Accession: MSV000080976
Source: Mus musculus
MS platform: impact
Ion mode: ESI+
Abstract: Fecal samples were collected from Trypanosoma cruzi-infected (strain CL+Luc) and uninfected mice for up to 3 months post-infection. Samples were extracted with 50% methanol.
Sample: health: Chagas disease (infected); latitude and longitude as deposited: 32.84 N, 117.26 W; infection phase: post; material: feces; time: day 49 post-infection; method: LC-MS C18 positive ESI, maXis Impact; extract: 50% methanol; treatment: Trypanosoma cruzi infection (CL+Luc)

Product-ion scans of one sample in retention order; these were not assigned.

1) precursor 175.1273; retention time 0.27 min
m/e	Relative
68.0559	2
70.0369	1
70.0713	100
71.0546	2
71.0752	4
84.0489	3
84.0885	4
96.0501	3
98.0654	5
112.0927	2
113.0750	11
114.0598	4
116.0763	12
130.1017	20
158.0973	3
159.0810	8
175.1250	5

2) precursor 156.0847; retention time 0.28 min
m/e	Relative
81.0507	10
82.0591	20
83.0665	51
84.0681	4
86.9977	7
93.0501	30
95.0658	33
105.0085	5
110.0761	100
111.0588	6
111.0821	5
118.0395	4

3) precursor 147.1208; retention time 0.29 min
m/e	Relative
67.0620	4
82.0710	1
84.0505	40
84.0867	100
85.0342	1
85.0535	2
85.0921	7
87.0500	6
91.0565	1
100.1175	11
102.0599	2
130.0549	1
130.0907	2

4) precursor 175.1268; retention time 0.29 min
m/e	Relative
70.0719	100
72.0871	4
84.0861	7
84.9646	5
86.0659	3
87.0000	4
98.0657	10
112.0929	3
112.9977	3
113.0767	18
114.0602	3
116.0753	15
123.0187	3
130.1018	18
136.9347	3
156.9807	3
158.0962	4
159.0806	7

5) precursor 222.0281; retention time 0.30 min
m/e	Relative
120.0251	18
126.9774	15
135.0036	14
144.9882	24
149.0156	11
153.0158	19
162.9985	100
163.9985	27
164.9960	17
171.0291	21
172.9809	13
189.0071	20
189.0402	73
190.9926	39
191.9944	13
192.9903	15
218.9883	17
219.9890	15

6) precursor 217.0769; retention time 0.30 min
m/e	Relative
84.0871	43
84.9654	68
101.0131	40
119.0236	46
126.9769	27
129.0080	30
131.0240	28
142.0392	38
143.0225	22
144.9888	24
147.0179	49
153.0172	25
160.0510	45
161.0348	22
162.9983	100
170.0332	29
178.9753	21
190.9935	62

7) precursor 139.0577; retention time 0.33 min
m/e	Relative
66.0406	5
86.9987	7
93.0502	100
94.0551	4
95.0657	18
98.9784	3
105.0098	5
110.0407	7
116.9911	2
119.0394	5
121.0449	64
122.0466	4
123.0174	2
131.0246	2
137.0513	8
139.0549	15

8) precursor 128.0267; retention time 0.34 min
m/e	Relative
68.9884	6
70.0713	5
84.0519	6
84.0864	33
84.9656	100
86.9988	32
88.9573	8
96.9939	6
102.9756	21
105.0086	35
107.0077	5
118.0379	6
120.9868	5
123.0181	20

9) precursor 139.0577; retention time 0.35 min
m/e	Relative
66.0389	3
68.9893	5
84.9638	4
86.9981	10
93.0503	100
94.0536	6
95.0652	17
97.0450	5
100.0301	3
105.0087	9
105.0508	3
110.0388	7
119.0392	7
121.0443	57
123.0186	7
135.0006	2
137.0506	10
139.0551	17

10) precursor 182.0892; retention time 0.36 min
m/e	Relative
77.0442	5
91.0594	100
95.0545	38
104.1120	8
105.0501	10
107.0538	17
113.0132	5
118.0694	7
119.0541	55
123.0482	51
131.0237	14
136.0799	70
137.0833	7
147.0488	8
149.0340	12
156.9790	6
162.9998	5
174.9885	5

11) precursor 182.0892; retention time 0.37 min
m/e	Relative
77.0464	3
91.0598	100
95.0546	46
105.0499	11
107.0537	16
109.0710	4
113.0133	4
118.0695	5
119.0539	60
120.0560	4
123.0487	47
131.0239	11
135.0970	3
136.0804	67
147.0501	8
148.0437	5
149.0344	11
174.9906	4

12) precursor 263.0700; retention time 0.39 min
m/e	Relative
98.9800	15
101.0141	16
119.0236	36
122.0761	100
129.0079	36
131.0241	15
132.1063	15
144.0518	44
147.0183	53
155.0236	39
161.0346	26
162.9975	26
171.0190	16
173.0339	45
185.0331	15
190.9928	63
192.9901	15
218.9875	22

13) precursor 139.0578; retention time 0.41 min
m/e	Relative
66.0400	10
82.0462	6
93.0500	100
94.0551	8
95.0258	3
95.0660	13
97.0473	4
110.0404	21
111.0444	3
119.0409	22
120.0243	3
120.0425	4
121.0448	54
122.0493	7
137.0500	40
139.0542	22

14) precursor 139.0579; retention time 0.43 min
m/e	Relative
66.0396	3
81.0507	2
92.0339	2
93.0502	100
94.0487	6
95.0378	2
95.0656	12
96.0632	3
97.0453	3
110.0400	16
119.0415	17
120.0258	2
120.0434	4
121.0447	69
122.0478	4
137.0505	29
139.0541	18

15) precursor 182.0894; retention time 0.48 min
m/e	Relative
77.0456	5
91.0597	100
92.0626	5
95.0544	39
96.0576	3
103.0599	4
105.0497	12
107.0537	17
109.0724	3
118.0699	7
119.0537	55
120.0587	5
123.0487	44
131.0234	3
136.0804	66
137.0840	4
147.0477	6
149.0337	3

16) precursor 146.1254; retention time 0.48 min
m/e	Relative
70.0720	10
84.0498	37
84.0864	94
85.0936	45
86.0964	4
91.0589	10
92.0635	4
100.1173	100
101.1213	9
119.0539	6
128.0531	5
128.1107	4

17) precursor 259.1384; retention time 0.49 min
m/e	Relative
84.0506	23
84.0859	100
86.1026	52
110.0769	10
114.0606	12
129.1074	10
130.0543	38
130.0914	20
132.1065	17
142.0543	15
147.0811	14
147.1173	8
149.0368	13
152.0754	14
168.1058	29
170.0854	25
195.1165	64
213.1279	60

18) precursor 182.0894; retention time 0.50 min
m/e	Relative
77.0447	4
84.0872	3
91.0596	100
92.0638	4
95.0545	40
96.0571	3
103.0596	5
105.0498	11
107.0542	21
109.0701	5
118.0692	6
119.0539	57
123.0486	44
131.0226	3
136.0804	61
137.0823	5
147.0481	6
149.0338	4

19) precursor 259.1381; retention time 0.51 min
m/e	Relative
84.0493	8
84.0868	100
85.0890	6
86.1022	27
114.0608	7
122.0995	5
129.1079	9
130.0557	22
130.0903	18
132.1068	11
142.0550	14
147.0794	6
149.0329	6
168.1071	17
170.0849	17
195.1173	51
213.1264	33
231.0401	6

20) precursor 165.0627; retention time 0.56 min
m/e	Relative
77.0454	14
84.0857	8
84.9653	23
91.0592	32
95.0543	100
96.0571	7
103.0619	6
104.0553	4
105.0497	40
107.0543	4
119.0538	28
120.0851	6
123.0487	25
124.0559	4
133.0599	5
147.0446	5
149.0525	9
159.0373	5

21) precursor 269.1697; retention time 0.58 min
m/e	Relative
83.0668	5
84.0873	7
93.0496	10
110.0759	100
129.1046	5
136.0661	57
137.0509	37
137.1098	4
150.0580	4
152.0619	10
153.0702	4
156.0794	7
165.0613	4
166.1035	5
178.1358	3
190.9661	4
223.1590	3
267.1932	4

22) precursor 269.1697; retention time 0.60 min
m/e	Relative
84.0857	14
93.0498	8
110.0756	100
111.0799	7
116.0742	5
121.0701	5
122.0751	5
129.1063	5
130.0888	6
136.0664	80
137.0503	42
138.0593	4
150.0614	6
152.0611	12
165.0589	7
166.0993	6
178.1368	6
222.1731	8

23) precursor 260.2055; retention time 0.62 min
m/e	Relative
84.0503	24
84.0869	100
85.0910	8
86.1020	53
114.0601	9
129.1065	18
130.0546	64
130.0903	26
132.1055	14
142.0542	13
147.0807	13
147.1174	13
168.1066	15
169.1038	6
170.0866	16
195.1164	33
213.1263	25
215.1423	7

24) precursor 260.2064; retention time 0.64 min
m/e	Relative
84.0498	24
84.0863	100
86.1011	34
102.0598	7
110.0753	9
114.0614	7
129.1083	13
130.0549	50
130.0912	20
132.1055	6
147.0811	18
147.1175	7
148.0652	7
168.1060	10
170.0863	9
195.1151	29
213.1268	11
215.1434	12

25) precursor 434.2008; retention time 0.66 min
m/e	Relative
84.0856	23
86.1023	26
127.0915	59
129.1062	30
143.1216	23
147.1195	23
169.1021	100
170.1057	22
201.0729	78
257.2048	32
266.1065	30
272.1468	47
289.1765	30
306.1316	21
307.1399	26
323.1585	75
392.1772	59
416.1808	29

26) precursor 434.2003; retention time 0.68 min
m/e	Relative
84.0849	35
86.1023	23
110.0770	23
127.0897	21
129.1077	29
130.0891	20
143.1219	20
147.1161	32
169.1009	100
201.0725	94
235.0593	36
257.1997	32
289.1762	22
323.1618	36
347.1569	17
392.1806	45
406.1934	20
417.1683	23

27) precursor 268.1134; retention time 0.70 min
m/e	Relative
83.0661	3
84.0863	8
110.0758	29
119.0399	4
120.0489	4
120.0839	5
123.0475	8
130.0904	4
136.0667	100
137.0498	21
137.1129	12
150.0593	7
152.0621	9
165.0579	4
205.1741	4
221.1684	20
222.1725	4
266.1925	4

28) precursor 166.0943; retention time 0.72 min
m/e	Relative
77.0449	4
79.0594	5
84.9661	5
91.0602	10
92.0631	1
93.0758	7
95.0544	8
103.0592	78
104.0624	5
105.0495	11
107.0543	2
118.0710	1
119.0771	3
120.0853	100
121.0891	5
159.0360	1

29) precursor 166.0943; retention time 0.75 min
m/e	Relative
77.0443	4
79.0599	5
91.0597	8
93.0752	7
95.0548	6
102.0512	2
103.0592	80
104.0625	5
105.0497	11
107.0541	3
118.0700	2
119.0779	3
120.0854	100
121.0883	7

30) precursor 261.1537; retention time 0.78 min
m/e	Relative
84.0502	25
84.0864	100
86.1021	81
95.0639	8
102.0586	12
110.0766	12
119.0635	8
121.0805	8
129.1067	12
130.0541	24
130.0897	30
142.0523	8
147.0962	14
147.1176	13
166.0775	9
195.1174	19
213.1278	12
246.0903	25
